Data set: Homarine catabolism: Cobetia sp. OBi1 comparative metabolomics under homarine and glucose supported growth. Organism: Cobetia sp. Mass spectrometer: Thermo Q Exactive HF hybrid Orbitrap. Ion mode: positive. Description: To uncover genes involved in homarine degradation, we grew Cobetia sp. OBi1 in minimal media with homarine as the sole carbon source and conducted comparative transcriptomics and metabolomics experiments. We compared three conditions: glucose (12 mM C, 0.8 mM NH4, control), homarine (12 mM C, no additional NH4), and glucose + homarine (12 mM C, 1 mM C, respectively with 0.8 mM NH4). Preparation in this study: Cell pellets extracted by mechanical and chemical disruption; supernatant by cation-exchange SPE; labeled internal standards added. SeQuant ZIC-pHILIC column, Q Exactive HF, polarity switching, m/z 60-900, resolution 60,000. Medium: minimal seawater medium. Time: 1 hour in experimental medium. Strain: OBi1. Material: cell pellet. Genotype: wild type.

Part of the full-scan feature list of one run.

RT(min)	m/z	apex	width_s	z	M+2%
8.15	367.095	3.0e5	159	-	-
8.15	111.056	1.9e5	17	-	-
8.15	182.165	8.9e4	180	-	-
8.23	266.075	4.2e5	17	1	-
8.23	75.100	9.6e4	75	-	-
8.26	112.051	7.5e6	18	1	-
8.26	157.097	1.2e6	16	1	-
8.26	487.179	1.1e6	13	1	4
8.26	72.082	9.0e5	40	-	-
8.26	204.087	1.2e5	31	1	-
8.28	118.087	6.4e6	65	-	-
8.28	244.093	4.3e6	18	1	1
8.33	119.090	3.4e5	59	-	-
8.38	398.140	2.3e5	12	1	-
8.39	126.137	6.3e5	27	-	-
8.39	144.077	1.7e5	95	-	-
8.39	174.039	8.9e4	11	-	-
8.41	177.036	3.0e5	12	1	-
8.41	276.196	1.6e5	178	1	-
8.41	149.024	1.3e5	202	-	-
8.42	80.132	1.4e5	28	1	-
8.42	156.052	1.3e5	15	-	-
8.42	338.342	1.0e5	46	1	-
8.44	155.054	1.3e7	15	1	-
8.44	152.057	4.0e6	15	1	6
8.44	122.082	1.3e6	15	1	-
8.44	200.112	3.9e5	13	1	-
8.44	156.038	1.5e5	14	-	-
8.44	138.028	1.4e5	15	-	-
8.44	197.115	1.1e5	13	1	-
8.47	61.040	1.0e5	82	-	-
8.47	113.033	8.7e4	14	-	-
8.54	112.062	1.6e5	13	-	-
8.54	127.073	1.1e5	173	-	-
8.57	212.095	3.2e6	73	-	-
8.57	166.073	1.3e6	16	1	-
8.62	213.099	2.3e5	72	-	-
8.69	130.087	2.7e6	16	1	-
8.70	84.081	3.4e5	17	1	-
8.70	85.077	1.1e5	218	-	-
8.88	127.050	4.5e6	15	1	-
8.88	81.045	3.2e5	18	1	-
8.88	122.072	3.1e5	17	1	-
9.05	116.071	4.0e6	15	1	-
9.05	106.087	4.1e5	20	1	-
9.05	121.102	1.5e5	14	-	-
9.09	123.115	2.3e6	14	1	-
9.09	122.109	5.5e5	13	-	-
9.09	77.110	1.4e5	14	-	-
9.14	218.103	9.1e4	12	-	-
9.16	284.099	2.3e6	15	1	1
9.16	152.057	2.1e6	15	1	-
9.16	289.084	7.0e5	15	1	-
9.16	157.042	5.7e5	14	1	-
9.16	182.082	4.5e5	19	1	-
9.16	322.166	1.4e5	15	2	-
9.16	644.328	1.2e5	20	1	-
9.16	136.076	1.2e5	21	-	-
9.19	206.103	1.4e5	10	-	-
9.27	643.325	3.9e5	22	-	-
9.33	448.052	2.2e5	10	-	-
9.34	162.095	6.0e5	16	-	-
9.34	444.058	2.7e5	50	-	-
9.34	499.058	2.1e5	19	-	-
9.34	497.062	1.7e5	5	-	-
9.34	418.555	1.3e5	7	-	-
9.34	557.054	1.2e5	19	-	-
9.36	183.074	2.0e5	4	-	-
9.36	606.063	1.3e5	21	-	-
9.36	339.049	1.3e5	28	-	-
9.37	551.562	1.2e5	8	-	-
9.39	84.045	2.2e5	20	-	-
9.39	712.569	9.6e4	11	-	-
9.40	227.040	2.7e5	24	-	-
9.40	98.074	1.7e5	20	-	-
9.43	161.092	9.1e6	19	-	-
9.43	68.050	9.6e5	22	-	-
9.43	181.038	3.8e5	20	-	-
9.43	391.054	1.6e5	32	-	-
9.45	143.171	3.3e5	6	-	-
9.45	535.137	2.5e5	11	-	-
9.46	102.055	2.2e5	22	-	-
9.46	307.138	1.9e5	12	-	-
9.48	143.082	1.4e9	22	1	-
9.48	97.077	2.1e7	22	1	-
9.48	144.079	1.0e7	22	1	4
9.48	285.156	1.0e7	10	1	-
9.48	201.135	3.0e6	15	1	-
9.48	165.064	1.5e6	13	-	-
9.48	98.084	7.3e5	21	-	-
9.48	354.170	1.9e5	5	-	-
9.49	101.072	8.6e5	21	-	-
9.49	60.045	6.2e5	15	-	-
9.49	221.059	3.7e5	23	-	-
9.51	142.954	6.6e5	23	-	-
9.51	142.922	5.1e5	16	-	-
9.51	71.038	1.8e5	24	-	-
9.52	142.956	5.0e5	24	-	-
9.52	449.213	1.6e5	8	-	-
9.54	60.045	6.9e5	13	-	-
9.55	227.037	2.5e5	7	-	-
9.57	142.637	1.1e6	6	-	-
9.57	143.528	1.1e6	6	-	-
9.58	501.056	1.5e5	10	-	-
9.58	712.570	1.5e5	16	-	-
9.60	552.561	1.2e5	10	-	-
9.60	589.421	1.0e5	6	-	-
9.62	338.051	8.7e5	54	-	-
9.62	340.048	7.4e5	23	-	-
9.62	550.064	4.5e5	12	-	-
9.62	143.209	3.4e5	7	-	-
9.62	285.047	3.1e5	40	-	-
9.62	553.560	1.5e5	7	-	-
9.62	450.049	1.3e5	9	-	-
9.63	709.074	3.6e6	43	1	-
9.63	721.056	5.1e5	45	-	-
9.63	336.054	4.6e5	57	-	-
9.63	342.045	2.9e5	25	-	-
9.63	393.051	2.4e5	21	-	-
9.63	418.554	2.1e5	6	-	-
9.63	391.055	2.1e5	11	-	-
9.63	448.052	1.8e5	15	-	-
9.63	551.563	9.7e4	9	-	-
9.65	713.068	8.9e6	43	1	86
9.65	711.071	8.0e6	42	1	-
9.65	717.062	3.8e6	43	1	49
9.65	553.060	1.2e6	34	-	-
9.65	554.058	1.0e6	16	-	-
9.65	707.077	9.3e5	40	-	-
9.65	551.063	9.1e5	16	-	-
9.65	556.056	4.2e5	12	-	-
9.65	446.054	3.7e5	12	-	-
9.65	88.064	2.8e5	35	-	-
9.65	605.065	2.1e5	30	1	94
9.65	283.051	1.9e5	23	-	-
9.65	365.551	1.2e5	8	-	-
9.65	723.054	1.2e5	14	-	-
9.65	442.061	1.1e5	10	-	-
9.66	552.061	1.3e6	33	-	-
9.66	179.041	6.5e5	54	-	-
9.66	555.057	6.3e5	15	-	-
9.66	177.044	6.2e5	52	-	-
9.66	287.045	2.0e5	28	-	-
9.66	713.568	1.4e5	6	-	-
9.66	312.548	1.4e5	6	-	-
9.66	497.061	1.3e5	12	-	-
9.66	445.056	9.6e4	6	-	-
9.66	819.075	9.6e4	8	-	-
9.68	339.050	1.7e5	11	-	-
9.68	142.991	1.6e5	4	-	-
9.71	60.065	4.1e5	24	-	-
9.83	160.134	2.3e5	12	-	-
9.83	146.118	1.8e5	12	-	-
9.85	98.985	2.8e5	10	-	-
9.87	247.058	1.7e6	10	1	2
9.87	140.011	1.7e5	11	-	-
9.88	212.096	2.5e6	13	1	-
9.88	112.062	1.6e5	10	-	-
9.90	269.040	2.7e5	7	1	-
9.90	344.092	2.6e5	8	1	-
9.90	268.015	1.4e5	70	-	-
9.90	185.092	1.2e5	18	-	-
9.90	194.118	1.0e5	74	1	-
9.90	292.015	9.7e4	63	-	-
9.91	250.988	9.9e5	69	-	-
9.91	162.076	6.1e5	8	1	2
9.91	203.103	3.8e5	19	1	-
9.91	276.196	1.4e5	68	-	-
9.91	87.092	1.4e5	31	-	-
9.91	265.004	1.3e5	62	-	-
9.91	239.139	1.2e5	64	-	-
9.91	291.022	1.1e5	6	-	-
9.93	183.074	9.7e4	16	-	-
9.95	173.092	1.4e5	14	1	-
9.95	204.087	1.1e5	12	1	-
9.97	80.949	1.1e5	33	-	-
10.01	120.066	3.0e6	15	1	-
10.01	171.113	4.8e5	113	-	-
10.01	102.056	4.0e5	15	1	-
10.01	353.937	1.7e5	62	-	-
10.01	164.030	1.7e5	16	1	-
10.05	74.061	3.4e5	16	-	-
10.05	89.108	1.0e5	56	-	-
10.06	149.024	1.5e5	734	-	-
10.06	131.082	1.0e5	13	-	-
10.08	152.029	1.3e5	17	-	-
10.11	130.047	7.6e5	17	1	5
10.11	174.011	1.2e5	16	-	-
10.16	142.098	2.7e6	33	1	-
10.20	124.087	4.7e5	34	1	-
10.20	125.071	2.0e5	36	-	-
10.20	812.141	1.2e5	29	1	13
10.28	146.081	8.0e5	13	1	-
10.30	367.095	5.2e5	40	1	-
10.30	296.046	3.9e5	44	1	-
10.30	279.102	3.8e5	12	1	4
10.30	102.128	8.8e4	69	-	-
10.41	132.102	3.6e5	15	1	-
10.42	234.078	2.4e5	38	1	9
10.44	346.198	5.1e6	11	1	2
10.44	203.053	3.3e5	8	1	-
10.44	105.043	1.5e5	24	1	-
10.44	383.117	8.7e4	7	1	-
10.46	261.109	1.3e5	10	-	-
10.46	203.139	1.1e5	11	-	-
10.49	260.161	1.0e5	12	1	-
10.51	157.074	2.5e6	12	1	-
10.51	156.077	1.3e6	12	1	11
10.51	111.069	6.8e5	10	1	-
10.51	110.072	3.9e5	12	1	9
10.51	219.048	3.0e5	5	-	-
10.53	104.071	2.6e6	48	1	-
10.53	502.158	1.1e5	6	1	-
10.53	263.070	1.1e5	8	1	-
10.55	291.069	8.0e6	10	1	2
10.55	307.043	7.4e5	10	1	28
10.55	174.088	4.6e5	15	1	8
10.55	261.145	1.1e5	10	1	-
10.55	341.103	1.1e5	10	1	-
10.55	648.274	1.0e5	9	1	-
10.56	559.150	1.0e6	10	1	5
10.59	372.151	9.9e4	10	1	-
10.62	88.076	1.1e6	230	-	-
10.62	88.040	2.0e5	10	-	-
10.62	194.085	1.7e5	18	-	-
10.64	286.114	2.7e7	10	1	2
10.64	131.082	2.7e6	10	1	-
10.64	358.135	1.3e6	8	1	3
10.64	314.145	1.2e6	12	1	-
10.64	145.050	5.0e5	9	1	-
10.64	554.194	2.6e5	9	-	-
10.64	134.081	2.4e5	9	-	-
10.64	109.029	2.0e5	10	-	-
10.64	180.087	1.8e5	11	-	-
10.64	163.060	1.7e5	9	-	-
10.64	190.108	1.5e5	35	-	-
10.64	364.091	1.3e5	12	-	-
10.66	161.092	1.0e6	14	1	-
10.66	85.029	9.4e5	11	1	-
10.66	97.029	7.1e5	11	1	-
10.66	144.066	5.6e5	12	1	-
10.66	269.087	5.0e5	9	1	-
10.66	127.039	3.6e5	10	1	-
10.66	361.154	3.4e5	9	1	-
10.66	204.087	1.4e5	11	-	-
10.67	90.056	9.4e6	13	1	-
10.70	93.074	2.8e6	12	1	-
10.70	290.135	5.1e5	14	1	-
10.72	74.097	2.8e6	738	-	-
10.72	72.082	3.0e5	86	-	-
10.72	112.062	1.3e5	21	-	-
10.73	102.055	4.8e5	14	1	-
10.73	60.058	1.3e5	12	-	-
10.75	147.077	9.1e7	14	1	1
10.75	130.050	5.8e7	13	1	1
10.75	84.045	1.1e7	14	1	-
10.75	171.077	4.7e6	13	1	-
10.75	118.087	2.7e6	735	-	-
10.75	101.071	1.2e6	15	1	-
10.75	148.074	6.3e5	14	1	-
10.77	80.050	1.3e5	16	-	-
10.80	131.048	2.4e5	14	-	-
10.81	205.130	1.0e5	8	-	-
10.83	120.066	3.5e6	12	1	-
10.83	225.054	1.4e5	11	-	-
10.83	293.146	1.4e5	7	-	-
10.83	581.131	1.3e5	8	1	-
10.84	74.061	2.9e5	15	-	-
10.84	437.139	1.5e5	6	-	-
10.86	60.058	1.3e5	5	-	-
10.87	106.087	1.7e5	171	-	-
10.87	158.077	1.4e5	16	-	-
10.87	185.032	9.5e4	6	-	-
10.87	313.051	8.7e4	11	-	-
10.89	169.059	1.0e6	8	1	-
10.89	62.061	6.6e5	127	-	-
10.89	111.069	4.6e5	9	-	-
10.89	151.048	1.1e5	6	-	-
10.92	105.043	1.5e5	25	-	-
10.93	234.077	1.5e5	14	-	-
10.95	348.071	5.7e5	11	-	-
10.95	353.056	4.4e5	13	1	-
10.95	355.075	2.3e5	20	-	-
10.95	203.053	1.5e5	5	-	-
10.96	60.058	2.4e5	6	-	-
10.96	426.048	9.9e4	16	-	-
10.99	159.131	1.1e5	16	-	-
10.99	467.111	1.0e5	14	-	-
10.99	605.417	8.7e4	14	-	-
11.01	217.130	2.0e6	14	1	-
11.01	64.017	4.2e5	25	-	-
11.01	100.040	1.4e5	16	-	-
11.01	114.079	1.2e5	13	-	-
11.01	99.056	9.6e4	24	-	-
11.02	159.076	5.5e8	15	1	1
11.02	113.071	5.4e6	15	1	-
11.02	160.074	4.1e6	15	1	-
11.02	181.059	1.8e6	12	1	-
11.02	317.146	9.7e5	9	1	-
11.02	95.061	9.0e5	17	-	-
11.02	158.556	6.7e5	5	-	-
11.02	159.599	6.0e5	5	-	-
11.02	96.045	3.3e5	16	-	-
11.02	237.054	2.5e5	13	-	-
11.02	60.058	2.3e5	15	-	-
11.02	197.033	1.8e5	12	-	-
11.02	119.090	1.8e5	733	-	-
11.02	75.101	1.3e5	321	-	-
11.02	227.050	1.2e5	8	-	-
11.04	83.061	9.0e6	73	1	-
11.04	262.025	1.6e5	11	-	-
11.04	87.092	1.5e5	93	-	-
11.04	339.128	1.3e5	7	-	-
11.05	60.045	7.3e5	42	1	-
11.05	60.065	6.8e5	29	-	-
11.05	287.135	4.3e5	9	1	-
11.05	141.066	2.6e5	16	-	-
11.05	72.045	1.4e5	13	-	-
11.05	81.045	1.2e5	29	-	-
11.05	131.118	1.0e5	97	-	-
11.07	664.118	1.1e6	15	1	9
11.07	130.070	3.0e5	17	-	-
11.07	117.066	1.9e5	16	-	-
11.08	158.889	1.4e5	6	-	-
11.08	84.058	1.2e5	43	-	-
11.12	129.066	5.3e6	17	-	-
11.12	106.050	7.6e5	13	-	-
11.12	686.099	1.3e5	14	-	-
11.12	289.187	1.2e5	14	-	-
11.16	212.053	4.5e5	9	-	-
11.16	123.056	1.2e5	23	-	-
11.16	158.078	9.1e4	18	-	-
11.18	60.065	4.5e5	7	-	-
11.18	61.040	1.4e5	113	-	-
11.19	411.990	9.9e4	37	-	-
11.21	190.071	7.1e5	11	1	-
11.21	111.069	3.5e5	11	-	-
11.21	233.915	1.3e5	45	-	-
11.22	235.129	1.4e5	9	-	-
11.22	235.913	1.3e5	72	-	-
11.24	216.064	3.8e6	11	1	2
11.24	238.045	7.6e5	11	1	-
11.24	431.120	1.6e5	6	-	-
11.24	198.053	1.5e5	11	-	-
11.24	233.114	9.5e4	11	-	-
11.25	453.102	9.4e4	8	-	-
11.27	144.982	2.3e6	723	-	-
11.27	146.981	9.8e5	720	-	-
11.27	195.003	1.1e5	12	-	-
11.31	172.061	1.7e5	20	-	-
11.31	60.058	1.6e5	7	-	-
11.33	171.077	3.0e6	18	-	-
11.33	146.093	4.1e5	15	-	-
11.33	131.034	3.3e5	15	-	-
11.33	145.986	1.1e5	274	-	-
11.33	85.042	9.7e4	10	-	-
11.34	212.096	1.8e6	21	1	-
11.34	149.058	6.4e5	16	-	-
11.34	85.029	3.8e5	14	-	-
11.34	131.048	1.6e5	14	-	-
11.34	170.043	1.5e5	24	-	-
11.36	130.050	3.7e7	16	1	1
11.36	84.045	2.2e7	16	1	-
11.36	102.056	7.9e6	16	1	1
11.36	295.114	3.4e5	20	-	-
11.38	148.060	1.7e8	16	1	1
11.38	172.080	2.6e5	16	-	-
11.38	194.085	1.5e5	22	-	-
11.39	80.050	2.1e5	20	-	-
11.39	147.593	1.4e5	12	-	-
11.39	148.530	1.2e5	13	-	-
11.39	82.066	1.1e5	20	-	-
11.39	299.057	8.7e4	21	-	-
11.41	76.040	3.3e5	17	-	-
11.41	107.061	1.0e5	17	-	-
11.42	143.082	1.7e7	4	1	-
11.42	90.056	7.1e5	14	-	-
11.42	98.072	1.6e5	5	-	-
11.42	274.274	1.2e5	8	-	-
11.42	144.077	1.1e5	15	-	-
11.42	73.077	1.0e5	15	-	-
11.44	226.038	3.2e5	26	-	-
11.44	291.069	1.2e5	4	-	-
11.44	161.093	1.0e5	7	-	-
11.44	300.049	8.9e4	22	-	-
11.46	298.053	8.8e5	21	-	-
11.46	175.108	7.0e5	14	1	-
11.46	158.082	2.9e5	13	-	-
11.46	192.025	1.8e5	27	-	-
11.46	112.062	1.2e5	21	-	-
11.49	320.035	2.1e5	24	-	-
11.50	219.098	7.2e5	22	-	-
11.50	241.080	1.1e5	20	-	-
11.50	190.108	9.3e4	77	-	-
11.50	128.071	9.2e4	11	-	-
11.52	86.061	1.3e6	12	1	-
11.52	502.218	5.1e5	10	1	4
11.52	69.034	1.6e5	11	-	-
11.53	104.071	8.6e6	13	1	-
11.53	87.045	1.1e6	12	1	4
